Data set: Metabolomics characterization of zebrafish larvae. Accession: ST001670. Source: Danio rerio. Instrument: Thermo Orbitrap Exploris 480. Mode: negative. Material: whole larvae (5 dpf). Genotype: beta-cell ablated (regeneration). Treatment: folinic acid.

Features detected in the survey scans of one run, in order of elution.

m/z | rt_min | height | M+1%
413.182 | 2.83 | 1.6e5 | -
233.030 | 2.83 | 1.5e5 | -
225.077 | 2.83 | 1.5e5 | -
591.354 | 2.83 | 1.5e5 | -
286.204 | 2.83 | 1.3e5 | -
248.060 | 2.83 | 1.3e5 | -
378.168 | 2.83 | 1.3e5 | -
431.229 | 2.83 | 1.1e5 | -
214.833 | 2.83 | 1.0e5 | -
237.088 | 2.83 | 9.3e4 | -
577.151 | 2.83 | 9.1e4 | -
271.155 | 2.83 | 8.6e4 | -
201.113 | 2.83 | 8.1e4 | -
390.138 | 2.83 | 7.7e4 | -
291.145 | 2.83 | 7.4e4 | -
201.077 | 2.83 | 6.3e4 | -
214.145 | 2.84 | 5.3e5 | 12
193.035 | 2.84 | 4.8e5 | -
343.149 | 2.84 | 3.9e5 | 41
123.902 | 2.84 | 3.1e5 | -
286.003 | 2.84 | 2.3e5 | -
297.088 | 2.84 | 1.8e5 | -
578.134 | 2.84 | 1.7e5 | -
191.020 | 2.84 | 1.1e5 | -
405.213 | 2.84 | 9.7e4 | -
897.548 | 2.84 | 9.0e4 | 59
146.908 | 2.84 | 7.3e4 | -
415.140 | 2.84 | 5.9e4 | -
477.088 | 2.84 | 5.6e4 | -
97.030 | 2.85 | 5.2e5 | -
228.084 | 2.85 | 3.0e5 | 24
271.040 | 2.85 | 2.3e5 | -
322.123 | 2.85 | 2.3e5 | -
296.096 | 2.85 | 2.1e5 | -
245.103 | 2.85 | 1.1e5 | -
389.030 | 2.85 | 1.1e5 | -
300.629 | 2.85 | 9.5e4 | -
212.835 | 2.85 | 9.4e4 | -
535.197 | 2.85 | 8.0e4 | -
132.929 | 2.85 | 7.1e4 | -
441.155 | 2.85 | 6.9e4 | -
311.114 | 2.85 | 6.0e4 | -
171.030 | 2.85 | 5.5e4 | -
267.056 | 2.86 | 4.8e5 | -
282.080 | 2.86 | 4.3e5 | -
529.786 | 2.86 | 4.2e5 | -
113.024 | 2.86 | 3.7e5 | -
342.141 | 2.86 | 3.6e5 | 36
358.670 | 2.86 | 3.2e5 | 46
760.513 | 2.86 | 2.9e5 | 43
202.108 | 2.86 | 2.0e5 | -
192.067 | 2.86 | 2.0e5 | -
157.051 | 2.86 | 1.9e5 | -
589.338 | 2.86 | 1.9e5 | -
204.104 | 2.86 | 1.8e5 | -
329.081 | 2.86 | 1.8e5 | -
230.013 | 2.86 | 1.5e5 | -
447.260 | 2.86 | 1.3e5 | -
220.065 | 2.86 | 1.3e5 | -
529.285 | 2.86 | 1.3e5 | -
187.098 | 2.86 | 1.2e5 | -
196.141 | 2.86 | 1.1e5 | -
215.092 | 2.86 | 7.3e4 | -
489.082 | 2.86 | 7.0e4 | -
375.202 | 2.86 | 6.4e4 | -
206.082 | 2.87 | 5.3e5 | 21
308.117 | 2.87 | 4.3e5 | -
514.284 | 2.87 | 4.0e5 | 33
276.074 | 2.87 | 3.2e5 | -
211.098 | 2.87 | 2.9e5 | -
103.004 | 2.87 | 2.3e5 | -
595.385 | 2.87 | 2.2e5 | -
75.009 | 2.87 | 2.1e5 | -
301.636 | 2.87 | 1.9e5 | -
319.176 | 2.87 | 1.8e5 | -
375.143 | 2.87 | 1.7e5 | -
344.157 | 2.87 | 1.6e5 | -
403.140 | 2.87 | 1.4e5 | -
252.091 | 2.87 | 1.2e5 | -
417.213 | 2.87 | 1.2e5 | -
313.120 | 2.87 | 1.1e5 | -
162.023 | 2.87 | 1.1e5 | -
554.287 | 2.87 | 1.1e5 | -
310.133 | 2.87 | 1.0e5 | -
137.024 | 2.87 | 9.0e4 | -
239.093 | 2.87 | 8.9e4 | -
433.244 | 2.87 | 8.3e4 | -
377.218 | 2.87 | 8.1e4 | -
274.112 | 2.87 | 7.4e4 | -
279.233 | 2.87 | 6.6e4 | -
389.182 | 2.87 | 6.5e4 | -
177.063 | 2.87 | 6.5e4 | -
321.192 | 2.87 | 5.6e4 | -
561.331 | 2.88 | 6.2e5 | 25
489.180 | 2.88 | 5.5e5 | 26
643.289 | 2.88 | 5.4e5 | 30
537.331 | 2.88 | 5.1e5 | -
599.320 | 2.88 | 4.6e5 | -
607.349 | 2.88 | 4.4e5 | 35
493.245 | 2.88 | 4.0e5 | 28
356.098 | 2.88 | 3.7e5 | -
600.329 | 2.88 | 3.6e5 | 24
475.164 | 2.88 | 3.4e5 | 26
163.025 | 2.88 | 3.1e5 | -
586.314 | 2.88 | 3.0e5 | 34
597.304 | 2.88 | 2.9e5 | -
571.289 | 2.88 | 2.7e5 | -
632.347 | 2.88 | 2.7e5 | 37
459.098 | 2.88 | 2.6e5 | -
564.329 | 2.88 | 2.6e5 | 34
487.082 | 2.88 | 2.6e5 | -
595.289 | 2.88 | 2.6e5 | -
206.046 | 2.88 | 2.3e5 | -
177.040 | 2.88 | 2.3e5 | -
563.347 | 2.88 | 2.3e5 | -
171.066 | 2.88 | 1.9e5 | -
522.284 | 2.88 | 1.9e5 | -
160.025 | 2.88 | 1.9e5 | -
578.346 | 2.88 | 1.8e5 | -
283.636 | 2.88 | 1.6e5 | -
307.031 | 2.88 | 1.6e5 | -
261.134 | 2.88 | 1.5e5 | -
306.056 | 2.88 | 1.5e5 | -
345.165 | 2.88 | 1.4e5 | -
215.050 | 2.88 | 1.4e5 | -
554.346 | 2.88 | 1.4e5 | -
403.198 | 2.88 | 1.4e5 | -
277.122 | 2.88 | 1.4e5 | -
333.174 | 2.88 | 1.3e5 | -
290.644 | 2.88 | 1.3e5 | -
327.233 | 2.88 | 1.3e5 | -
535.315 | 2.88 | 1.3e5 | -
432.678 | 2.88 | 1.3e5 | -
299.621 | 2.88 | 1.2e5 | -
212.039 | 2.88 | 1.1e5 | -
443.092 | 2.88 | 1.0e5 | -
526.258 | 2.88 | 1.0e5 | -
441.213 | 2.88 | 1.0e5 | -
476.278 | 2.88 | 9.9e4 | -
602.302 | 2.88 | 9.2e4 | -
397.114 | 2.88 | 9.2e4 | -
312.113 | 2.88 | 8.9e4 | -
538.313 | 2.88 | 8.6e4 | -
543.245 | 2.88 | 8.3e4 | -
566.346 | 2.88 | 8.2e4 | -
232.029 | 2.88 | 8.2e4 | -
594.342 | 2.88 | 8.0e4 | -
304.122 | 2.88 | 7.8e4 | -
580.362 | 2.88 | 6.4e4 | -
390.170 | 2.88 | 6.0e4 | -
266.104 | 2.90 | 6.0e5 | -
287.143 | 2.90 | 5.3e5 | 15
95.025 | 2.90 | 3.9e5 | -
446.139 | 2.90 | 2.5e5 | -
459.141 | 2.90 | 2.4e5 | -
540.331 | 2.90 | 2.1e5 | 39
591.317 | 2.90 | 1.9e5 | -
407.218 | 2.90 | 1.8e5 | -
276.629 | 2.90 | 1.7e5 | -
415.263 | 2.90 | 9.7e4 | -
480.239 | 2.90 | 8.8e4 | -
180.034 | 2.90 | 8.1e4 | -
275.621 | 2.90 | 6.9e4 | -
380.000 | 2.90 | 6.8e4 | -
352.155 | 2.91 | 2.5e5 | 39
348.157 | 2.91 | 1.4e5 | -
742.404 | 2.91 | 7.9e4 | -
461.114 | 2.92 | 5.7e5 | 25
611.379 | 2.92 | 2.6e5 | 36
280.086 | 2.92 | 1.2e5 | -
481.246 | 2.92 | 1.2e5 | 68
745.384 | 2.92 | 9.2e4 | -
210.044 | 2.92 | 5.6e4 | -
386.146 | 2.93 | 4.6e5 | 19
134.061 | 2.93 | 2.8e5 | -
605.333 | 2.93 | 1.9e5 | 48
720.897 | 2.93 | 8.5e4 | 64
505.183 | 2.93 | 7.8e4 | -
322.105 | 2.93 | 5.5e4 | -
467.231 | 2.94 | 8.2e4 | -
881.517 | 2.94 | 5.7e4 | -
202.987 | 2.94 | 5.5e4 | -
156.895 | 2.94 | 5.4e4 | -
362.101 | 2.95 | 3.5e5 | 19
257.049 | 2.95 | 2.0e5 | -
278.090 | 2.95 | 1.9e5 | -
343.206 | 2.95 | 1.6e5 | -
230.071 | 2.95 | 1.3e5 | -
332.045 | 2.96 | 6.1e5 | -
170.021 | 2.96 | 6.0e5 | -
357.110 | 2.96 | 1.5e5 | -
214.028 | 2.96 | 1.4e5 | -
184.036 | 2.96 | 9.5e4 | -
200.129 | 2.96 | 8.1e4 | -
277.976 | 2.96 | 5.4e4 | -
744.519 | 2.97 | 3.0e5 | 46
141.020 | 2.97 | 2.6e5 | -
246.038 | 2.97 | 1.5e5 | -
117.056 | 3.00 | 4.3e5 | -
181.122 | 3.00 | 1.1e5 | -
